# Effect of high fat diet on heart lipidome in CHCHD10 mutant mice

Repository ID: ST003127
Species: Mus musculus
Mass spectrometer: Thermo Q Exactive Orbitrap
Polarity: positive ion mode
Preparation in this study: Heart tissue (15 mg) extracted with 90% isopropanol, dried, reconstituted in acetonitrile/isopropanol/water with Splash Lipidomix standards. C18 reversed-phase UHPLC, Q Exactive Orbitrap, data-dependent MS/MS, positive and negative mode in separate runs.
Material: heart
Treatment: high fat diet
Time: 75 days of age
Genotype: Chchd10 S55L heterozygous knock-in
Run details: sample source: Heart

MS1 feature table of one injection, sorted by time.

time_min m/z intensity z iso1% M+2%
5.05 398.325 4.4e6 1 28 4
5.06 800.570 1.0e6 1 40 14
5.12 756.545 1.5e6 1 38 13
5.14 572.297 8.2e5 1 32 -
5.16 655.315 7.0e5 1 34 -
5.16 332.330 4.9e5 1 27 -
5.16 531.269 3.4e5 - - -
5.18 491.276 7.5e5 - - -
5.18 340.320 6.3e5 - - -
5.20 590.320 5.4e6 - - -
5.20 712.519 2.5e6 1 39 21
5.20 606.294 2.4e6 1 31 16
5.20 509.286 9.4e5 1 34 -
5.20 527.329 4.1e5 - - -
5.20 592.327 3.9e5 - - -
5.20 798.555 3.3e5 - - -
5.20 1115.603 3.2e5 1 102 -
5.22 1069.622 4.5e6 1 60 23
5.22 1111.669 3.3e6 1 68 21
5.22 1109.650 1.7e6 1 84 -
5.22 564.248 1.6e6 1 30 -
5.22 675.407 7.8e5 - - -
5.22 1133.651 5.8e5 - - -
5.22 651.298 4.3e5 - - -
5.24 385.273 3.6e6 1 30 -
5.24 1051.575 2.7e6 1 52 18
5.24 1091.604 2.6e6 1 51 -
5.24 596.333 1.8e6 1 40 -
5.24 1073.558 9.5e5 1 44 -
5.24 1113.585 6.2e5 - - -
5.24 754.529 4.7e5 - - -
5.24 699.444 4.5e5 - - -
5.24 1107.576 3.8e5 1 96 -
5.24 325.320 3.3e5 - - -
5.24 686.277 3.3e5 - - -
5.26 668.493 3.1e6 1 37 -
5.26 570.256 9.7e5 1 39 -
5.26 516.306 6.8e5 - - -
5.26 267.171 6.4e5 - - -
5.28 443.355 5.1e6 1 15 -
5.30 623.318 4.4e5 - - -
5.30 486.379 4.1e5 - - -
5.30 532.280 3.0e5 - - -
5.32 624.466 2.8e6 1 35 -
5.32 710.503 7.5e5 - - -
5.32 492.366 5.6e5 - - -
5.34 1013.653 9.3e5 1 62 -
5.34 666.477 7.8e5 - - -
5.34 662.278 6.5e5 - - -
5.34 643.271 5.1e5 - - -
5.34 1089.587 4.8e5 - - -
5.36 502.327 2.3e6 1 38 -
5.36 1085.652 1.5e6 1 72 -
5.36 1077.626 1.0e6 1 71 -
5.36 604.290 8.4e5 - - -
5.36 610.308 7.3e5 - - -
5.36 363.288 6.0e5 - - -
5.36 961.682 5.9e5 - - -
5.38 1045.622 2.5e6 1 61 23
5.38 1067.603 1.8e6 1 50 -
5.38 802.488 6.8e5 - - -
5.40 1089.684 3.2e6 1 62 -
5.40 580.440 1.7e6 1 45 -
5.40 651.407 6.9e5 - - -
5.40 399.249 6.8e5 - - -
5.40 512.335 5.5e5 - - -
5.42 1021.622 3.1e6 1 51 -
5.42 592.336 2.4e6 1 40 -
5.42 610.349 2.4e6 1 33 -
5.42 1043.604 2.1e6 1 64 -
5.42 1027.575 1.2e6 1 64 -
5.42 366.336 1.1e6 1 28 -
5.42 622.452 7.9e5 1 30 -
5.42 561.296 4.7e5 - - -
5.44 524.273 5.6e6 1 30 -
5.44 361.273 3.8e6 1 23 -
5.44 554.287 3.1e6 - - -
5.44 572.333 2.0e6 1 37 -
5.44 1003.576 1.6e6 1 51 -
5.44 608.310 1.1e6 1 33 -
5.44 540.249 1.1e6 - - -
5.44 1025.558 7.9e5 - - -
5.45 536.415 1.4e6 - - -
5.45 452.276 9.0e5 1 26 -
5.45 546.256 7.5e5 - - -
5.45 389.304 3.5e5 - - -
5.49 578.425 5.8e5 - - -
5.49 316.247 4.0e5 - - -
5.49 492.387 3.9e5 - - -
5.49 338.229 3.2e5 - - -
5.49 326.377 2.8e5 - - -
5.51 300.289 5.6e6 1 18 -
5.51 655.315 7.8e5 1 37 -
5.51 457.352 4.1e5 - - -
5.53 500.273 4.1e6 1 23 -
5.53 555.291 1.1e6 - - -
5.53 862.555 8.6e5 1 66 -
5.53 955.576 7.6e5 - - -
5.53 573.302 4.6e5 1 58 -
5.53 534.397 4.5e5 - - -
5.55 468.367 6.5e6 1 32 -
5.55 337.273 4.8e6 1 22 -
5.55 1061.651 4.1e6 1 53 -
5.55 303.231 3.8e6 1 18 -
5.55 997.622 2.7e6 1 65 17
5.55 1019.605 1.7e6 1 58 -
5.55 502.326 1.4e6 - - -
5.55 516.249 7.6e5 - - -
5.55 979.575 6.8e5 1 50 -
5.55 651.407 6.3e5 - - -
5.55 1041.592 5.7e5 - - -
5.55 1077.625 3.9e5 - - -
5.55 430.352 3.9e5 - - -
5.55 307.262 3.9e5 - - -
5.55 389.111 3.0e5 - - -
5.57 528.307 4.7e6 1 28 -
5.57 627.298 7.5e5 1 22 -
5.57 548.333 6.8e5 - - -
5.57 550.288 5.8e5 - - -
5.57 675.444 5.4e5 - - -
5.57 1047.636 5.0e5 - - -
5.57 1001.558 4.3e5 - - -
5.57 722.504 3.7e5 - - -
5.57 662.278 3.6e5 - - -
5.57 285.221 3.2e5 - - -
5.57 387.288 3.1e5 - - -
5.59 586.349 2.9e6 1 36 -
5.59 470.384 1.7e6 1 43 -
5.59 834.600 9.5e5 - - -
5.59 508.338 9.0e5 - - -
5.59 343.224 3.4e5 - - -
5.63 482.323 3.4e6 1 26 5
5.63 450.357 1.4e6 1 28 -
5.63 530.286 1.2e6 1 35 -
5.63 474.358 5.0e5 1 40 -
5.65 398.326 4.1e6 1 23 -
5.65 284.330 2.9e6 1 19 -
5.65 438.378 3.4e5 - - -
5.65 678.476 3.1e5 1 57 -
5.65 888.623 3.1e5 - - -
5.67 634.450 3.4e5 1 41 -
5.69 584.310 1.7e6 1 32 9
5.69 581.307 9.7e5 1 22 -
5.69 599.318 7.0e5 1 25 -
5.69 621.301 4.0e5 1 31 -
5.71 562.349 5.9e6 1 32 9
5.71 608.310 3.3e6 1 32 -
5.71 522.256 7.2e5 1 24 -
5.71 844.597 5.2e5 1 46 -
5.71 584.331 3.2e5 1 45 -
5.71 612.365 3.1e5 1 30 -
5.71 758.027 2.9e5 - - -
5.71 552.343 2.7e5 - - -
5.73 339.289 3.8e6 1 21 3
5.73 533.284 1.0e6 1 35 -
5.73 511.303 9.7e5 1 27 -
5.73 460.281 4.6e5 1 12 -
5.73 955.575 4.1e5 - - -
5.73 493.291 3.7e5 1 37 -
5.75 596.370 3.3e6 1 32 7
5.75 800.571 9.6e5 1 43 17
5.75 343.331 4.1e5 1 20 -
5.75 556.302 3.3e5 1 31 -
5.75 618.351 3.0e5 1 27 -
5.75 590.425 2.8e5 1 42 -
5.77 494.383 3.3e5 1 38 -
5.77 496.399 3.1e5 - - -
5.79 485.287 3.4e6 1 27 4
5.79 467.276 3.2e6 1 27 5
5.79 313.273 3.0e6 1 21 -
5.79 507.269 2.6e6 1 25 -
5.79 449.265 1.5e6 1 24 -
5.79 515.383 7.7e5 1 29 -
5.79 523.242 3.8e5 - - -
5.79 646.451 3.0e5 1 30 -
5.81 508.339 2.0e6 1 29 -
5.81 756.545 1.4e6 1 46 -
5.81 529.251 8.2e5 1 25 -
5.83 302.305 3.4e6 1 21 -
5.83 284.294 8.1e5 1 24 -
5.85 712.519 2.1e6 1 40 10
5.85 786.600 1.1e6 1 50 -
5.85 810.599 4.4e5 - - -
5.85 598.349 3.1e5 1 41 -
5.85 782.568 2.8e5 - - -
5.86 402.357 5.4e6 1 26 3
5.86 504.308 1.5e6 1 28 5
5.86 566.264 7.5e5 1 29 -
5.88 550.290 4.0e6 1 32 6
5.88 387.289 9.4e5 1 30 -
5.88 572.272 8.5e5 1 37 -
5.88 412.341 7.7e5 1 23 -
5.88 1055.607 3.8e5 1 64 -
5.90 504.344 5.9e5 - - -
5.92 518.321 4.9e6 1 25 -
5.92 668.493 2.7e6 1 36 10
5.92 534.295 1.9e6 1 25 6
5.92 342.336 1.5e6 1 22 -
5.92 476.373 4.1e5 1 40 -
5.92 478.328 2.8e5 - - -
